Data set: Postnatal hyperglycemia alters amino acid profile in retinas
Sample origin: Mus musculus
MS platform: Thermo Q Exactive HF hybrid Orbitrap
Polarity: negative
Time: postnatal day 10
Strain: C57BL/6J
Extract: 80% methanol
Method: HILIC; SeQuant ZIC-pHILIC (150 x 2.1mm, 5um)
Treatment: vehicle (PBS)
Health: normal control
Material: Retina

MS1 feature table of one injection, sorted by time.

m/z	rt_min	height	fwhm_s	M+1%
503.8237	23.95	2.0e4	27	-
244.9054	23.95	1.9e4	169	-
385.8654	23.95	1.7e4	27	-
291.8950	23.98	8.5e4	61	-
311.8912	23.98	5.9e4	57	-
373.8846	23.98	2.2e4	26	-
91.0052	23.98	2.0e4	23	-
436.8443	23.98	1.5e4	71	-
238.9125	24.00	2.5e4	75	-
344.8770	24.02	7.1e4	42	-
470.8375	24.02	1.7e4	21	-
408.8542	24.02	1.6e4	32	-
364.8732	24.04	6.0e4	40	-
397.8590	24.04	5.7e4	26	-
417.8551	24.04	4.4e4	34	-
450.8415	24.04	4.3e4	28	-
94.9961	24.04	2.3e4	34	-
375.8688	24.04	1.6e4	19	-
556.8062	24.07	1.8e4	21	-
96.9763	24.09	6.1e4	56	-
92.0242	24.09	3.6e4	38	-
91.0388	24.09	2.5e4	30	-
376.8647	24.09	1.7e4	21	-
91.0365	24.11	2.1e4	19	-
523.8198	24.11	1.9e4	30	-
355.8723	24.11	1.5e4	31	-
93.0177	24.14	5.2e4	13	-
101.0230	24.14	2.0e4	12	-
106.0398	24.16	3.7e4	8	-
364.8792	24.18	1.6e4	13	-
368.8837	24.25	2.3e4	45	-
94.9625	24.28	2.3e4	26	-
100.9658	24.33	1.3e5	14	-
222.8526	24.33	1.5e4	10	-
526.8408	24.35	3.4e4	34	-
101.0229	24.35	2.3e4	6	-
94.9964	24.35	1.9e4	18	-
686.2771	24.35	1.5e4	30	52
135.0300	24.38	1.8e4	11	-
771.7438	24.42	5.8e4	34	-
